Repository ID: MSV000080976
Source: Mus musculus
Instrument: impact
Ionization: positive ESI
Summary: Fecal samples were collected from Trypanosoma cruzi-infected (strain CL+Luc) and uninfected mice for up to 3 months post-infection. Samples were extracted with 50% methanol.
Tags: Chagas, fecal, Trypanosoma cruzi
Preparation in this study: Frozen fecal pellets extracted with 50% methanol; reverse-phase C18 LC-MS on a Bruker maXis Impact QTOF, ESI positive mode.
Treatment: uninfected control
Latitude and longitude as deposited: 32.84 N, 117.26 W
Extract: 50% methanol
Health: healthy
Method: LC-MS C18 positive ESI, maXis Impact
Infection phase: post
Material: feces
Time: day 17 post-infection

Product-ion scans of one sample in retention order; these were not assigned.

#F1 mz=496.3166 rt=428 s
87.0502 27
98.9911 23
121.1047 26
123.0483 37
124.0440 44
131.0776 40
145.1062 23
155.0154 93
184.0694 28
195.1062 23
230.1201 33
315.2371 23
451.2766 39
460.3016 90
460.8012 65
461.3084 25
467.3099 37
467.8105 46
487.3307 25
493.2259 25
494.3504 31
496.3135 999

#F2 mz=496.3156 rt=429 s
95.0900 15
116.0768 18
117.0948 41
124.0431 19
145.1031 16
155.0144 48
165.0928 25
175.1401 17
184.0792 18
313.2036 20
389.2099 22
451.2734 17
460.3000 44
460.8038 21
467.3179 44
467.8123 26
493.3048 23
494.3481 22
496.3139 999

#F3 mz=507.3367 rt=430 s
103.0451 64
145.0928 97
155.0155 52
161.0882 51
184.0770 111
353.1994 56
375.2019 95
433.2456 62
459.3162 91
474.2996 62
477.3224 84
487.3055 106
491.2837 100
504.2962 117
504.3467 72
504.8027 111
505.3223 999

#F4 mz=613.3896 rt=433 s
99.0846 8
103.0816 14
111.0852 9
117.0965 14
131.0752 147
161.0657 10
177.0961 10
189.1135 8
201.1006 9
230.1214 9
247.1561 12
259.1403 13
288.1650 19
327.1795 15
403.2314 10
441.3300 29
493.2989 9
577.3774 231
577.7877 10
577.8802 142
578.3824 67
578.8773 24
609.3832 10
610.3561 11
611.3647 12
613.3879 999

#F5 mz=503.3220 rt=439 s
103.0806 21
117.0950 33
131.0745 71
145.0762 11
165.0919 11
194.1106 13
201.1001 23
223.1266 13
259.1423 16
313.2036 11
327.1802 15
331.2152 30
385.2200 11
389.2497 14
415.1844 11
447.2966 15
461.2695 20
467.3118 392
467.8136 290
468.3141 108
468.8091 13
500.3788 30
501.3373 36
503.3221 999

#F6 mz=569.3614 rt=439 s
87.0506 7
99.0848 6
103.0455 11
103.0808 7
117.0962 20
131.0757 18
157.1268 6
175.1392 11
255.1685 7
259.1443 7
285.1325 5
331.2137 6
361.1899 21
419.2269 20
477.2657 13
478.2831 7
533.3498 37
533.8533 32
534.3536 8
535.3119 6
536.3197 5
540.3582 23
540.8608 12
541.3690 11
551.2750 5
567.3433 6
569.3616 999

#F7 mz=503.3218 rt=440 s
59.0583 12
103.0791 10
117.0973 18
122.0321 12
131.0745 52
133.1071 10
157.1096 11
187.1531 10
194.1101 9
201.1013 32
230.1200 20
307.1528 9
371.2427 11
385.2233 11
389.2546 21
447.2921 15
461.2729 29
467.3125 437
467.8123 285
468.3137 98
468.8108 11
500.3792 17
501.3523 26
503.3217 999

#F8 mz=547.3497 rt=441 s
81.0350 6
103.0437 18
117.0971 21
131.0753 17
175.1371 5
184.0789 26
185.0812 7
233.1760 5
236.0764 7
255.1581 7
313.2047 5
317.1604 17
375.2014 18
389.2563 8
433.2393 23
434.2477 9
487.2833 10
488.2844 13
491.2832 14
505.3284 14
506.3344 6
511.3393 36
511.8471 18
512.3361 9
518.3466 15
518.8438 10
519.3389 11
523.3342 18
545.3662 9
547.3479 999

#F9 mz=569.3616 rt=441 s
103.0445 12
117.0961 25
131.0746 14
142.9440 37
165.0979 13
175.1373 15
177.1202 8
233.1791 7
255.1588 7
303.1452 10
313.1945 8
331.2108 15
334.1973 7
361.1844 19
371.2444 9
419.2253 18
533.3484 39
533.8571 29
534.3531 11
535.3084 9
540.3547 21
540.8655 13
569.3606 999

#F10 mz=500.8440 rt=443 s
117.0946 63
131.0768 170
201.1013 60
230.1225 67
433.2740 41
438.2918 42
457.2798 38
467.3129 999
467.8155 453
468.3186 64
498.3655 81

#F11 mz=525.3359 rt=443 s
86.1034 17
104.1138 90
117.0608 14
117.0956 24
125.0046 20
142.9421 14
155.0166 18
166.0626 11
173.0269 12
175.1376 27
184.0782 396
185.0801 21
331.1750 14
341.3109 55
389.2270 28
447.2724 13
489.3250 37
489.8340 30
490.3180 14
496.3272 35
496.8346 11
497.3365 11
505.3018 13
506.3596 10
523.3325 14
525.3352 999

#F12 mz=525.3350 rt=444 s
86.1017 22
103.0818 9
104.1129 80
117.0966 39
125.0051 10
131.0718 15
142.9440 33
184.0777 350
185.0816 20
252.1490 13
255.1609 13
273.1786 11
331.1776 18
341.3102 46
353.3074 10
371.2443 11
389.2224 19
447.2651 14
455.3336 11
489.3264 32
496.3300 36
496.8286 31
505.3148 12
523.3348 17
525.3357 999

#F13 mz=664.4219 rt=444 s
103.0804 37
117.0970 16
131.0753 179
133.0899 24
175.1353 24
193.1237 22
259.1373 25
305.2009 17
346.2742 41
357.2309 21
363.2060 18
383.2185 21
628.4135 172
628.9175 99
629.4122 104
629.9125 34
661.4280 24
661.4882 28
662.4482 26
662.5088 16
664.4209 999

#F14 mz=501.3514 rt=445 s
103.0801 61
131.0734 72
192.0544 52
467.3126 644
467.8109 299
468.3194 42
498.3652 43
499.3271 284
499.3759 395
501.3574 999

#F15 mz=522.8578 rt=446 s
86.1015 49
104.1124 230
117.0577 49
117.0959 107
125.0034 74
157.1283 53
175.1371 48
184.0777 999
185.0815 66
194.0943 45
223.1321 54
255.1582 51
341.3094 131
342.3131 44
389.2148 100
447.2585 76
455.3291 44
487.3184 45
489.3221 81
496.3298 244
496.8334 85
505.2981 84
506.3009 61
506.3612 60
521.3232 46

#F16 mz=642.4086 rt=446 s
103.0776 25
109.1068 17
117.0959 34
131.0755 136
132.0785 16
133.0881 15
165.0956 582
166.1003 45
189.1137 19
199.0246 76
230.1194 19
341.1266 24
345.1899 15
346.2751 22
357.2327 27
429.3748 32
465.3704 20
468.3617 16
469.3670 734
470.3209 15
470.3716 175
471.3705 17
606.3965 165
606.9005 137
607.4069 69
607.9146 22
627.3803 17
640.3772 22
642.4080 999

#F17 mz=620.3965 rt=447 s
103.0799 28
117.0944 30
131.0756 87
165.0940 19
175.1386 12
194.1051 11
233.1809 12
353.2049 52
354.2103 13
371.2146 53
403.2389 13
501.3112 12
540.0097 13
584.3866 210
584.8854 213
585.3877 80
585.8865 21
591.3949 13
617.3622 19
618.3897 11
620.3955 999

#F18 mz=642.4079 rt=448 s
99.0859 13
109.1091 16
117.0978 45
131.0753 94
137.1020 13
165.0954 304
166.0980 37
175.1358 38
189.1237 13
199.0248 43
217.0333 16
341.1231 20
346.2764 18
429.3749 22
469.3679 434
470.3698 109
539.2709 24
557.2885 13
606.3963 152
606.9011 106
607.4009 49
609.3767 15
613.9050 16
627.3950 17
639.3754 18
642.4083 999

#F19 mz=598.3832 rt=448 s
103.0813 19
117.0960 25
121.1040 10
131.0749 101
175.1400 12
189.1179 13
215.1699 11
230.1216 22
255.1596 10
261.2254 11
279.2357 39
403.3590 9
462.2639 12
517.3021 10
533.3495 10
562.3709 220
562.8746 161
563.3735 68
563.8755 23
595.3661 11
598.3821 999

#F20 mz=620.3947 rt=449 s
81.0371 11
95.0911 10
117.0974 40
131.0755 82
165.0952 16
175.1391 23
201.1001 19
233.1827 17
353.2022 18
371.2143 32
477.9843 10
539.9999 13
584.3817 119
584.8856 103
585.3896 38
585.8961 10
591.8870 12
617.4445 12
620.3962 999

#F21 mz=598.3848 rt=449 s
83.0919 8
99.0825 9
103.0788 11
115.0799 11
117.0957 22
131.0755 50
175.1362 11
279.2428 12
315.2079 9
487.3210 10
562.3719 170
562.8691 78
563.3751 49
569.3851 15
595.3376 9
598.3829 999

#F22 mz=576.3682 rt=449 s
99.0857 11
103.0810 21
117.0947 16
121.1036 11
131.0752 71
175.1371 18
201.0991 11
259.1467 11
277.2237 10
385.2195 10
540.3593 188
540.8593 113
541.3602 30
541.8517 12
547.3649 13
557.3670 12
573.3662 24
576.3695 999

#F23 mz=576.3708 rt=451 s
87.0521 9
103.0809 9
117.0961 32
131.0760 54
175.1377 23
233.1773 8
371.2441 9
375.1991 11
540.3586 103
540.8586 110
541.3636 28
541.8646 10
547.3692 12
549.3309 9
573.3547 12
574.3558 9
576.3698 999

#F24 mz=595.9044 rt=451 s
81.0369 128
99.0862 241
103.0445 175
103.0794 181
117.0958 607
131.0744 424
151.0806 263
175.1379 528
176.1419 244
205.1075 133
233.1756 202
303.1432 136
313.2043 175
361.1860 154
371.2441 230
419.2263 227
457.3293 183
477.2670 120
525.3411 183
535.3112 199
562.3735 999
562.8687 744
563.3785 170
569.3762 487
569.8793 175
592.3961 286
592.8870 124
593.3582 227

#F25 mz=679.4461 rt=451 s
117.0974 34
133.0982 14
157.1266 15
175.1379 52
186.1286 17
233.1818 19
255.1603 15
407.2254 22
523.3136 13
530.4303 17
581.3549 20
639.3914 24
675.9139 31
676.4378 43
677.3495 14
677.4111 48
679.4467 999

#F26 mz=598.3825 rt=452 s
87.0487 6
103.0460 12
103.0782 7
115.0795 7
117.0966 32
119.0912 9
131.0764 21
157.1080 12
157.1280 6
175.1357 26
233.1818 10
255.1559 7
303.1430 15
313.2021 7
361.1901 17
389.2563 6
419.2261 21
477.2683 13
478.2704 8
535.3098 11
562.3719 29
562.8749 24
563.3786 13
569.3750 26
569.8827 16
570.3785 10
593.3453 11
598.3828 999

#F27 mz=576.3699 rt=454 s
81.0370 6
87.0485 7
99.0857 5
103.0450 19
108.0899 7
117.0965 26
131.0754 11
157.1091 6
175.1383 22
233.1805 9
255.1594 8
276.0660 21
313.2016 12
331.2166 8
371.2423 11
375.1990 15
389.2601 8
433.2435 14
448.3026 5
491.2869 9
540.3618 19
540.8616 10
547.3666 27
547.8653 15
548.3652 7
549.3340 10
573.3509 6
576.3685 999

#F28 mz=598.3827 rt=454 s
103.0441 9
117.0965 31
131.0755 9
147.0693 7
157.1103 8
175.1383 17
177.1184 7
205.1108 7
233.1784 12
303.1432 10
313.2052 9
331.2128 10
361.1853 15
362.1878 7
371.2403 6
389.2518 7
419.2288 20
447.2893 6
477.2693 10
487.3252 5
535.3210 11
562.3803 22
562.8799 20
563.3794 9
569.3793 28
569.8793 16
570.3810 7
593.3501 8
594.3539 7
595.4536 8
596.3422 11
598.3819 999

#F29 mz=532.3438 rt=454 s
103.0822 17
117.0953 13
131.0754 63
175.1368 21
201.1007 11
259.1437 10
327.1868 9
331.2089 13
389.2443 9
403.2337 15
496.3323 432
496.8326 196
497.3339 78
497.8407 27
498.3373 11
529.3574 15
530.3510 11
532.3431 999

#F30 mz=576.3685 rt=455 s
87.0490 5
99.0844 9
103.0447 17
117.0965 25
131.0757 7
133.0871 5
157.1259 11
175.1409 9
214.0885 5
276.0651 8
317.1585 11
375.1987 21
389.2525 10
433.2413 15
491.2921 19
492.2852 6
540.3576 19
540.8398 9
541.3703 12
547.3657 31
547.8682 22
548.3676 8
549.3232 25
550.3414 7
573.3683 16
576.3691 999

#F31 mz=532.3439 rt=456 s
103.0804 14
117.0968 18
131.0754 85
173.0962 15
175.1392 17
194.1115 14
313.2076 20
447.2957 28
462.2827 18
473.2987 16
496.3333 446
496.8338 273
497.3377 101
497.8360 15
505.3360 14
529.3469 25
530.3619 15
532.3430 999

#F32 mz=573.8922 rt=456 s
81.0764 190
87.0503 250
89.0665 381
103.0453 425
115.0813 331
117.0966 999
131.0782 546
133.0911 668
175.1370 544
177.1150 270
233.1774 255
276.0674 277
313.1979 400
317.1622 302
331.2151 190
371.2337 319
372.2334 245
375.2021 816
429.2843 198
433.2466 485
491.2874 287
540.3546 735
540.8589 487
547.3646 888
547.8633 366
549.3213 302
555.4396 210
570.3870 448
570.8753 354
571.3605 213
572.3484 228

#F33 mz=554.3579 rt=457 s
59.0557 6
87.0508 8
115.0811 6
117.0590 15
117.0975 17
131.0747 6
133.0891 7
135.1217 6
149.1353 5
175.1379 11
255.1631 6
313.2068 7
331.1834 16
371.2089 5
371.2367 6
389.2217 22
447.2592 16
448.2629 6
505.3025 17
506.2978 6
518.3481 20
518.8501 14
525.3510 64
525.8538 39
526.3518 12
551.3914 5
554.3558 999

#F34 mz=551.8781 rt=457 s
87.0459 108
115.0797 141
117.0601 118
117.0962 349
118.0998 102
131.0745 287
133.0904 117
157.1280 142
175.1360 239
233.1787 180
313.2001 127
331.1754 243
331.2143 181
371.2440 110
389.2175 256
447.2657 362
448.2590 127
487.3296 176
505.3038 183
507.3498 99
518.3461 160
518.8477 161
525.3539 999
525.8552 393
526.3669 168
548.8660 118

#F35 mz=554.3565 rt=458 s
81.0358 7
87.0506 6
115.0814 13
117.0585 20
117.0973 24
131.0747 7
175.1387 15
233.1783 5
255.1664 7
313.2007 11
331.1772 9
331.2162 13
389.2173 27
389.2531 11
429.2881 7
447.2571 14
505.2987 13
518.3490 10
518.8393 6
525.3551 65
525.8600 23
526.3535 11
552.3427 5
554.3557 999

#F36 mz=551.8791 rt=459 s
117.0601 632
117.0980 440
131.0765 373
135.1216 193
175.1350 346
184.0790 255
233.1778 189
255.1586 174
313.2045 176
331.1802 344
331.2118 224
371.2079 156
371.2411 276
389.2145 493
429.2516 155
447.2561 570
448.2565 211
505.2968 367
518.3474 211
518.8480 182
525.3503 999
525.8617 410
545.3596 187
549.3219 197

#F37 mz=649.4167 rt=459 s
99.0860 10
103.0435 13
103.0812 9
117.0958 37
118.1007 9
131.0748 67
132.0787 13
157.1290 11
175.1384 32
176.1421 9
233.1785 19
255.1608 12
291.2239 9
313.2019 11
335.2576 102
336.2583 17
347.1737 11
353.2299 10
389.2544 9
405.2108 16
447.2946 8
463.2528 13
579.3401 15
613.4055 73
613.9135 44
614.4135 30
620.4125 21
620.9124 15
646.4351 15
647.3575 13
647.4457 33
649.4161 999

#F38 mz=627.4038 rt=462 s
81.0368 9
87.0489 6
99.0868 9
103.0444 12
108.0892 5
117.0958 29
131.0757 9
147.0728 8
157.1068 8
157.1268 5
175.1376 23
186.1311 6
205.1100 6
233.1792 9
255.1588 6
303.1449 6
313.2049 8
331.2103 7
361.1907 10
371.2424 8
389.2552 10
419.2292 23
447.2982 9
477.2742 18
535.3115 15
591.3910 14
591.8939 9
593.3502 17
598.4039 23
598.9041 15
599.4066 7
625.4173 7
627.4040 999

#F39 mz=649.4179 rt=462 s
87.0494 12
99.0859 9
103.0451 19
117.0968 55
131.0753 24
133.0898 7
163.1006 7
175.1372 23
186.1299 8
233.1776 22
313.1993 15
331.2105 10
335.2600 27
347.1703 13
389.2455 13
405.2136 9
447.2944 9
463.2551 16
471.3831 48
472.3869 19
521.2941 18
579.3361 17
580.3361 7
591.3913 11
591.7155 7
613.4045 11
613.9073 9
620.4114 26
620.9186 17
621.4173 11
637.3720 15
638.3821 9
646.4388 12
646.4734 10
647.4330 34
649.4175 999

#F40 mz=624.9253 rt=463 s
87.0511 92
99.0854 109
103.0445 237
115.0805 132
117.0965 630
118.0993 91
131.0751 246
147.0701 145
157.1261 121
175.1378 335
186.1269 89
233.1787 250
255.1591 113
303.1454 88
313.2012 99
331.2162 87
361.1860 150
389.2505 146
419.2246 190
447.2992 102
477.2751 278
535.3079 209
540.0062 109
591.3964 303
593.3541 190
594.3572 101
598.4006 344
598.9043 250
599.4072 92
621.4177 477
621.9189 151
622.0322 999
622.4136 102
623.0375 108
